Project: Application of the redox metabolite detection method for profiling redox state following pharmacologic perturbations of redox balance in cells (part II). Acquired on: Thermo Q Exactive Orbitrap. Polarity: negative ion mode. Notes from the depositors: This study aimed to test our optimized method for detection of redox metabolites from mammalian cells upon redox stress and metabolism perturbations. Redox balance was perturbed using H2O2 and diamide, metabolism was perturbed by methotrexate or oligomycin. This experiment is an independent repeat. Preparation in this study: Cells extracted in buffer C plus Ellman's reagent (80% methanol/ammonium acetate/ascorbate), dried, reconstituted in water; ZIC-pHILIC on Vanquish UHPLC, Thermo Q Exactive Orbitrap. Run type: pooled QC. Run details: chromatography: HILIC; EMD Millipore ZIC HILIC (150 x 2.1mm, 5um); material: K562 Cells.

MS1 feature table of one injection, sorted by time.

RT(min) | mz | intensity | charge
13.51 | 331.000 | 3.6e4 | -
13.51 | 173.082 | 3.0e4 | -
13.55 | 137.941 | 2.9e4 | -
13.59 | 176.028 | 3.7e4 | -
13.59 | 312.173 | 3.0e4 | -
13.59 | 326.188 | 2.8e4 | -
13.62 | 302.052 | 1.6e5 | -
13.62 | 123.902 | 9.0e4 | -
13.62 | 342.045 | 8.4e4 | 1
13.62 | 313.186 | 3.2e4 | -
13.62 | 211.134 | 2.9e4 | -
13.62 | 125.900 | 2.8e4 | -
13.64 | 364.027 | 3.1e4 | 1
13.66 | 276.901 | 3.1e4 | -
13.66 | 240.052 | 2.7e4 | -
13.66 | 284.268 | 2.6e4 | -
13.70 | 153.067 | 6.3e4 | -
13.70 | 223.088 | 2.7e4 | -
13.77 | 115.040 | 9.2e4 | -
13.77 | 199.098 | 3.1e4 | -
13.77 | 93.019 | 3.0e4 | -
13.81 | 356.868 | 3.5e4 | -
13.84 | 354.879 | 2.9e4 | -
13.92 | 238.109 | 2.7e4 | -
13.92 | 376.861 | 2.7e4 | -
13.92 | 116.935 | 2.6e4 | -
13.95 | 297.154 | 4.3e4 | -
13.99 | 114.936 | 5.3e4 | -
13.99 | 422.231 | 3.2e4 | -
13.99 | 130.087 | 2.8e4 | -
14.03 | 253.145 | 3.4e4 | -
14.06 | 341.044 | 4.4e4 | -
14.10 | 176.028 | 4.1e4 | -
14.10 | 200.174 | 3.6e4 | -
14.12 | 315.034 | 2.7e4 | -
14.14 | 489.159 | 4.7e4 | -
14.14 | 173.097 | 4.2e4 | -
14.14 | 236.125 | 3.7e4 | -
14.14 | 400.999 | 3.4e4 | -
14.14 | 207.139 | 3.3e4 | -
14.14 | 413.023 | 2.9e4 | -
14.14 | 86.025 | 2.7e4 | -
14.17 | 156.078 | 1.5e5 | -
14.17 | 315.046 | 1.1e5 | -
14.17 | 253.077 | 7.1e4 | -
14.17 | 145.014 | 4.8e4 | -
14.17 | 331.011 | 4.5e4 | -
14.17 | 384.193 | 4.3e4 | -
14.17 | 407.145 | 4.2e4 | -
14.17 | 445.194 | 3.8e4 | -
14.17 | 173.111 | 3.8e4 | -
14.17 | 127.999 | 3.4e4 | -
14.17 | 413.163 | 3.3e4 | -
14.17 | 309.029 | 3.0e4 | -
14.17 | 154.948 | 2.7e4 | -
14.19 | 251.094 | 1.5e5 | -
14.19 | 391.181 | 9.3e4 | 1
14.19 | 279.069 | 6.0e4 | -
14.19 | 319.049 | 3.4e4 | -
14.19 | 233.084 | 2.6e4 | -
14.21 | 178.060 | 2.3e5 | 1
14.21 | 89.025 | 1.7e5 | -
14.21 | 129.020 | 1.5e5 | -
14.21 | 347.217 | 1.4e5 | 1
14.21 | 147.030 | 1.4e5 | -
14.21 | 271.082 | 8.9e4 | -
14.21 | 295.034 | 8.6e4 | 1
14.21 | 135.030 | 6.7e4 | -
14.21 | 335.026 | 6.1e4 | -
14.21 | 183.113 | 4.9e4 | -
14.21 | 407.050 | 4.6e4 | -
14.21 | 235.134 | 3.9e4 | -
14.21 | 137.036 | 3.8e4 | -
14.21 | 385.163 | 3.7e4 | -
14.21 | 154.062 | 3.7e4 | -
14.21 | 137.987 | 3.5e4 | -
14.21 | 224.083 | 3.4e4 | -
14.21 | 406.903 | 3.3e4 | -
14.21 | 224.166 | 3.2e4 | -
14.21 | 195.051 | 2.9e4 | -
14.21 | 154.088 | 2.9e4 | -
14.21 | 467.176 | 2.9e4 | -
14.21 | 209.031 | 2.7e4 | -
14.23 | 521.328 | 4.6e4 | 1
14.23 | 292.192 | 3.5e4 | -
14.23 | 371.004 | 3.0e4 | -
14.24 | 229.062 | 1.5e5 | -
14.24 | 170.997 | 1.2e5 | -
14.24 | 174.102 | 1.0e5 | -
14.24 | 213.085 | 8.9e4 | -
14.24 | 291.087 | 6.6e4 | -
14.24 | 196.090 | 5.9e4 | -
14.24 | 294.180 | 4.9e4 | -
14.24 | 273.076 | 4.8e4 | -
14.24 | 258.082 | 4.0e4 | -
14.24 | 179.056 | 4.0e4 | -
14.24 | 433.175 | 3.6e4 | -
14.24 | 261.058 | 3.2e4 | -
14.24 | 565.294 | 3.1e4 | 1
14.24 | 167.058 | 2.9e4 | -
